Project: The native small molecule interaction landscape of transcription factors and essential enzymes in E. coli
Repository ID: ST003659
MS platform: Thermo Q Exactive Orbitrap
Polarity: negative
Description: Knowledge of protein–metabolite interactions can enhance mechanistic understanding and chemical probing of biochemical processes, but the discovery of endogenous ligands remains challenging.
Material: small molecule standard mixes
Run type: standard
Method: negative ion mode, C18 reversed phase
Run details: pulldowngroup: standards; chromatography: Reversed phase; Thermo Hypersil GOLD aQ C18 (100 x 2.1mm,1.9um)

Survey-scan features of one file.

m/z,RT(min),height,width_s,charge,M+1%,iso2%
232.914,6.71,4.3e4,23,-,-,-
535.310,6.71,2.9e4,12,-,-,-
469.389,6.72,5.9e4,50,-,-,-
511.400,6.72,5.2e4,28,-,-,-
239.066,6.72,4.4e4,24,-,-,-
419.228,6.72,4.3e4,29,-,-,-
325.165,6.72,4.2e4,7,-,-,-
386.316,6.74,5.9e4,38,-,-,-
242.103,6.74,5.0e4,67,-,-,-
381.373,6.74,3.5e4,7,-,-,-
551.432,6.74,3.4e4,9,-,-,-
339.253,6.74,2.8e4,13,-,-,-
312.298,6.76,4.0e4,13,-,-,-
525.309,6.76,3.5e4,8,-,-,-
395.388,6.76,3.0e4,4,-,-,-
267.123,6.76,2.8e4,7,-,-,-
459.222,6.77,5.0e4,42,-,-,-
499.286,6.79,6.3e4,69,-,-,-
433.331,6.79,5.1e4,17,-,-,-
307.264,6.79,3.6e4,4,-,-,-
582.880,6.81,3.8e4,14,-,-,-
300.902,6.81,3.7e4,11,-,-,-
294.953,6.81,3.7e4,19,-,-,-
162.967,6.81,3.5e4,10,-,-,-
297.170,6.81,3.4e4,18,-,-,-
407.229,6.81,3.1e4,10,-,-,-
226.985,6.81,3.0e4,7,-,-,-
567.462,6.82,6.1e4,36,-,-,-
514.892,6.82,5.4e4,24,-,-,-
387.310,6.82,5.2e4,29,-,-,-
290.964,6.82,5.1e4,32,-,-,-
464.897,6.82,3.2e4,16,-,-,-
362.940,6.82,3.1e4,10,-,-,-
234.981,6.82,3.0e4,8,-,-,-
435.223,6.84,3.8e4,18,-,-,-
427.379,6.84,3.5e4,11,-,-,-
327.207,6.84,3.5e4,8,-,-,-
423.347,6.84,3.4e4,11,-,-,-
507.441,6.86,6.1e4,17,-,-,-
448.920,6.86,4.0e4,9,-,-,-
423.275,6.86,3.7e4,15,-,-,-
502.137,6.86,3.5e4,4,-,-,-
457.316,6.86,3.2e4,12,-,-,-
436.299,6.88,3.3e4,11,-,-,-
287.186,6.88,2.9e4,16,-,-,-
361.150,6.89,5.0e4,27,-,-,-
350.923,6.89,4.4e4,22,-,-,-
560.902,6.89,3.9e4,10,-,-,-
309.173,6.89,3.9e4,20,-,-,-
524.476,6.89,3.5e4,7,-,-,-
532.885,6.89,3.4e4,7,-,-,-
475.218,6.89,3.2e4,11,-,-,-
200.173,6.89,3.1e4,6,-,-,-
344.307,6.89,2.9e4,5,-,-,-
393.299,6.93,4.1e4,7,-,-,-
298.887,6.93,3.8e4,17,-,-,-
290.948,6.93,3.3e4,6,-,-,-
414.899,6.94,3.2e4,4,-,-,-
547.272,6.94,3.2e4,11,-,-,-
330.291,6.96,6.2e4,41,-,-,-
578.868,6.96,5.0e4,16,-,-,-
477.323,6.96,4.5e4,30,-,-,-
565.519,6.96,4.2e4,13,-,-,-
471.273,6.96,3.8e4,30,-,-,-
419.265,6.96,3.3e4,9,-,-,-
367.247,6.98,4.6e4,26,-,-,-
385.259,6.98,3.9e4,20,-,-,-
291.144,6.98,3.8e4,11,-,-,-
267.123,6.98,3.3e4,6,-,-,-
383.353,6.99,6.5e4,35,-,-,-
497.277,6.99,6.5e4,53,-,-,-
565.483,6.99,5.8e4,31,-,-,-
358.951,6.99,4.8e4,36,-,-,-
440.382,6.99,4.0e4,18,-,-,-
471.258,6.99,4.0e4,8,-,-,-
533.418,7.01,6.2e4,12,-,-,-
256.199,7.01,4.8e4,23,-,-,-
449.311,7.01,4.8e4,37,-,-,-
593.478,7.01,4.7e4,24,-,-,-
229.180,7.01,3.8e4,46,-,-,-
617.183,7.03,6.6e4,8,-,-,-
467.168,7.03,6.2e4,13,-,-,-
377.181,7.03,5.6e4,28,-,-,-
537.452,7.03,5.5e4,52,-,-,-
466.235,7.03,4.7e4,4,-,-,-
297.206,7.03,4.4e4,18,-,-,-
157.086,7.03,4.3e4,35,-,-,-
303.144,7.03,4.0e4,6,-,-,-
173.081,7.03,3.8e4,110,-,-,-
407.280,7.04,6.4e4,33,-,-,-
563.232,7.04,6.4e4,79,-,-,-
793.478,7.04,6.2e4,7,-,-,-
453.287,7.04,6.2e4,30,-,-,-
637.540,7.04,5.7e4,14,-,-,-
455.204,7.04,5.2e4,24,-,-,-
553.285,7.04,5.1e4,8,-,-,-
281.138,7.04,4.8e4,47,-,-,-
401.326,7.04,4.3e4,24,-,-,-
431.191,7.04,4.2e4,8,-,-,-
539.269,7.04,4.0e4,16,-,-,-
411.311,7.04,3.5e4,19,-,-,-
323.295,7.04,3.3e4,14,-,-,-
515.320,7.06,5.4e4,46,-,-,-
759.175,7.06,5.1e4,19,-,-,-
374.189,7.06,4.8e4,102,-,-,-
284.140,7.06,4.7e4,8,-,-,-
253.107,7.06,4.4e4,21,-,-,-
403.232,7.06,3.7e4,13,-,-,-
585.177,7.06,3.4e4,10,-,-,-
553.447,7.08,4.7e4,68,-,-,-
407.314,7.08,4.6e4,9,-,-,-
243.087,7.08,4.6e4,38,-,-,-
533.219,7.08,4.1e4,7,-,-,-
567.299,7.08,3.7e4,8,-,-,-
557.298,7.09,6.5e4,57,-,-,-
690.559,7.09,6.5e4,11,-,-,-
535.155,7.09,5.7e4,11,-,-,-
561.289,7.09,4.2e4,24,-,-,-
595.493,7.11,5.1e4,38,-,-,-
318.163,7.11,4.7e4,5,-,-,-
475.217,7.11,4.6e4,9,-,-,-
461.275,7.11,3.7e4,8,-,-,-
409.077,7.11,3.5e4,5,-,-,-
517.189,7.13,4.7e4,14,-,-,-
384.319,7.13,4.6e4,18,-,-,-
535.436,7.13,4.2e4,21,-,-,-
329.233,7.14,5.4e4,10,-,-,-
577.248,7.14,5.4e4,68,-,-,-
553.483,7.16,5.9e4,20,-,-,-
411.384,7.18,5.0e4,23,-,-,-
365.137,7.19,3.9e4,80,-,-,-
595.170,7.21,4.9e4,61,-,-,-
167.070,7.21,3.8e4,14,-,-,-
514.892,7.21,3.7e4,6,-,-,-
567.462,7.21,3.6e4,12,-,-,-
403.270,7.21,3.6e4,7,-,-,-
313.201,7.21,3.4e4,6,-,-,-
487.290,7.23,5.2e4,62,-,-,-
257.212,7.23,4.3e4,9,-,-,-
533.296,7.23,4.1e4,5,-,-,-
549.488,7.25,5.8e4,22,-,-,-
354.345,7.25,4.5e4,15,-,-,-
267.123,7.25,3.8e4,14,-,-,-
345.227,7.25,3.2e4,7,-,-,-
427.173,7.26,4.0e4,6,-,-,-
295.189,7.28,3.7e4,17,-,-,-
481.228,7.28,3.3e4,13,-,-,-
468.307,7.30,4.8e4,21,-,-,-
383.243,7.30,3.8e4,13,-,-,-
341.305,7.33,4.6e4,15,-,-,-
179.034,7.33,3.9e4,20,-,-,-
515.321,7.36,3.9e4,16,-,-,-
198.931,7.36,3.8e4,7,-,-,-
497.421,7.36,3.6e4,6,-,-,-
579.499,7.38,6.0e4,37,-,-,-
607.530,7.38,5.1e4,20,-,-,-
339.254,7.38,3.2e4,8,-,-,-
539.325,7.42,6.2e4,48,-,-,-
216.054,7.42,3.9e4,23,-,-,-
457.244,7.42,3.7e4,29,-,-,-
383.207,7.42,3.7e4,7,-,-,-
353.197,7.42,3.6e4,13,-,-,-
413.181,7.42,3.5e4,15,-,-,-
153.091,7.42,3.0e4,6,-,-,-
505.462,7.43,5.4e4,11,-,-,-
385.259,7.43,4.2e4,9,-,-,-
575.465,7.45,3.9e4,12,-,-,-
225.149,7.45,3.6e4,10,-,-,-
385.296,7.45,3.5e4,6,-,-,-
425.400,7.47,4.2e4,27,-,-,-
173.081,7.47,3.7e4,15,-,-,-
253.144,7.47,3.5e4,8,-,-,-
345.227,7.47,3.3e4,17,-,-,-
223.028,7.48,4.1e4,18,-,-,-
605.551,7.48,4.0e4,16,-,-,-
371.280,7.48,3.8e4,10,-,-,-
409.163,7.48,3.7e4,8,-,-,-
432.231,7.48,3.6e4,8,-,-,-
383.353,7.50,4.1e4,25,-,-,-
301.202,7.50,3.6e4,17,-,-,-
679.588,7.50,3.4e4,7,-,-,-
341.305,7.50,3.3e4,5,-,-,-
461.275,7.52,4.1e4,11,-,-,-
383.243,7.52,4.0e4,10,-,-,-
521.296,7.52,3.9e4,15,-,-,-
290.090,7.52,3.1e4,8,-,-,-
595.530,7.53,4.9e4,20,-,-,-
245.139,7.53,4.0e4,27,-,-,-
581.317,7.53,3.9e4,27,-,-,-
348.908,7.53,3.5e4,11,-,-,-
553.483,7.55,4.3e4,16,-,-,-
243.066,7.55,3.6e4,18,-,-,-
334.158,7.57,3.7e4,29,-,-,-
313.202,7.57,3.4e4,10,-,-,-
339.144,7.59,4.2e4,13,-,-,-
509.457,7.60,6.6e4,31,-,-,-
250.063,7.60,4.9e4,64,-,-,-
373.150,7.60,4.0e4,35,-,-,-
303.181,7.60,3.9e4,14,-,-,-
579.535,7.62,6.0e4,33,-,-,-
